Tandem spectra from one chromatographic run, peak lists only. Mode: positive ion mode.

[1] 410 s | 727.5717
strong (>30%): 337.2725 338.2769 364.2904 390.2762 391.2787 586.5251
medium (5-30%): 363.2881 365.2650 460.2823 461.2833 709.5353
weak (<5%): 263.2390 292.3013 293.3027 306.2854 465.3166 568.5125 585.5212 725.2359

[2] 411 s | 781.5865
strong (>30%): 184.0736 640.5449 722.5618
medium (5-30%): 146.9865 185.0753 507.3733 576.5193 592.5058 625.4945 640.5679 640.6117 722.4821 733.4322 774.6171
weak (<5%): 776.4979

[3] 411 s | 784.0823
strong (>30%): 184.0729
medium (5-30%): 125.0007 643.4943 758.5795 781.5603

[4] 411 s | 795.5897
strong (>30%): 795.6012
medium (5-30%): 184.0726 654.5469
weak (<5%): 185.0745 652.5385 653.5422 786.5980 787.6096

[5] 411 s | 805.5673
strong (>30%): 805.5717
medium (5-30%): 502.3247 506.3568 603.5269 664.2698 746.5273
weak (<5%): 184.0712 443.2548 447.1053 503.3381 504.3401 577.5314 622.5188 654.5654 663.4314 663.4532 718.5710 746.5006 802.9760

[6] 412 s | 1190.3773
strong (>30%): 786.5753 786.6026 808.5740 808.6141 1160.7372
medium (5-30%): 184.0757 778.5582 786.5512 786.7693 787.5910 787.6204 788.6074 809.5834
weak (<5%): 749.5084

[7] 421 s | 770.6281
strong (>30%): 184.0726 629.5414
medium (5-30%): 628.5380
weak (<5%): 504.3435 627.5320 768.1491

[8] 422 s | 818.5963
strong (>30%): 818.5927
medium (5-30%): 633.5817 759.5219
weak (<5%): 146.9815 184.0722 604.5261 635.5158 739.4626 758.5085 760.5765 760.6078 782.4924 816.0012

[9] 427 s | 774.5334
strong (>30%): 774.5356
medium (5-30%): 184.0720 633.5217 731.4992 763.5988
weak (<5%): 164.0090 185.0745 186.0766 187.0806 491.2601 493.3500 601.5175 611.5407 633.5631 651.5203 725.5049 726.5091 762.5859 762.6167 763.6493 764.6100 772.0887

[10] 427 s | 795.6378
strong (>30%): 184.0725 654.5473
medium (5-30%): 185.0758 736.5206
weak (<5%): 653.5485

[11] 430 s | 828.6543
strong (>30%): 770.6061
medium (5-30%): 184.0713 768.4860 828.6587
weak (<5%): 361.2630 361.2764 574.5027 629.5444 687.5992 741.5521 768.5199 768.6027 769.4835 769.5101 769.5439 772.6298 826.0085

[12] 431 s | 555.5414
strong (>30%): 265.2713 537.5315
medium (5-30%): 264.2668 266.2750 267.2773 507.5250 517.5138 535.5222 555.5443
weak (<5%): 252.2737 253.2708 254.2759 282.2737 283.2808 284.2745 284.2879 285.2931 519.5142 519.5373

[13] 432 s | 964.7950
strong (>30%): 574.5138 964.7907
medium (5-30%): 413.2641

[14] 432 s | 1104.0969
strong (>30%): 534.5222 552.5317
medium (5-30%): 264.2668
weak (<5%): 282.2768 504.5054 516.5118

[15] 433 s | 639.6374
strong (>30%): 88.1129 639.6299
medium (5-30%): 264.2640
weak (<5%): 534.5070

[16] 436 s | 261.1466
strong (>30%): 98.9752 99.9803
medium (5-30%): 140.0002 141.0074 141.0293 141.0463 159.0359 159.0481 159.9999 160.0346 200.0198 200.0577 201.0271 201.0588 220.0572
weak (<5%): 95.0834 115.9794 177.0620 201.1282 202.1323

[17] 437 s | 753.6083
strong (>30%): 361.2733 362.2770 392.2920 393.2954 612.5392
medium (5-30%): 294.3156 484.2815 485.2861 735.5497
weak (<5%): 203.1788 204.1813 269.2259 270.2295 295.3195 307.2994 308.3045 466.3285 467.3297 611.5364 751.1517

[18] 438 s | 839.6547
strong (>30%): 752.5539 839.6473
medium (5-30%): 361.2733 392.2937 611.5367
weak (<5%): 184.0725 185.0739 307.2990 361.3051 449.3558 484.2737 654.5391 734.5571 750.1703 753.5544 757.5465 779.5084 836.9669

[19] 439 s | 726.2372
strong (>30%): 87.0636 335.2654 337.2694 507.2099 709.5380

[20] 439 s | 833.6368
strong (>30%): 833.6485
medium (5-30%): 605.5454 650.5845 774.5766
weak (<5%): 355.0765 371.1028 429.0901 648.6009 746.5584 770.4985 773.5167

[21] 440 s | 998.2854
strong (>30%): 998.2854
medium (5-30%): 281.0504 355.0678 371.1026 429.0870 445.1272 503.1057 963.2449
weak (<5%): 221.0807 223.0619 266.9922 267.0084 297.0809 341.0108 341.0235 371.1338 445.1089 519.1350 667.1451 833.6672 963.2935 995.0894

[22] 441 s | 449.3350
strong (>30%): 59.0622

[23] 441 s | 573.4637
strong (>30%): 59.0627 300.2239 384.3174 412.3449 467.4144 468.4022 468.4352
medium (5-30%): 67.0569 300.2428 356.2835

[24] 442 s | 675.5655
strong (>30%): 675.5570
medium (5-30%): 59.0593 59.0693 624.8214
weak (<5%): 123.1438

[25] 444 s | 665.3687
strong (>30%): 567.2612 605.3113 623.3256 665.3727
medium (5-30%): 159.0789 215.1429 241.0614 259.0727 271.2048 279.1149 297.1282 305.0358 315.1347 335.1761 361.0986 493.1954 511.2050 549.2509
weak (<5%): 177.0892 353.1841 417.1583 485.2857

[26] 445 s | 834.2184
strong (>30%): 371.0997 834.2156
medium (5-30%): 281.0492 341.0195 355.0699 429.0885 445.1206
weak (<5%): 73.0437 207.0327 223.0617 265.0110 267.0012 297.0825 299.0533 429.0527 447.0884 447.1118 519.1329 521.1091 747.6019 831.5351 831.5738

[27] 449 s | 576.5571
strong (>30%): 576.5536
medium (5-30%): 195.1220
weak (<5%): 89.0607 102.1279 133.0855 151.0953 177.1107 233.1924 261.1431 277.2266 363.3090 377.3283 391.3427 447.2502 531.4450 559.3840 559.4324 574.7111

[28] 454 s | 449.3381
strong (>30%): 59.0626 449.3404
weak (<5%): 162.9379 350.3475 372.2460 419.3083

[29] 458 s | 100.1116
strong (>30%): 55.0569 83.0864 100.1139
medium (5-30%): 53.0419
weak (<5%): 58.0368 58.0666 58.0764 59.0622 67.0574

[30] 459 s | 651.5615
strong (>30%): 651.5620
medium (5-30%): 59.0641 591.6042
weak (<5%): 88.1099 413.2840

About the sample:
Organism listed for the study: Homo sapiens
Title: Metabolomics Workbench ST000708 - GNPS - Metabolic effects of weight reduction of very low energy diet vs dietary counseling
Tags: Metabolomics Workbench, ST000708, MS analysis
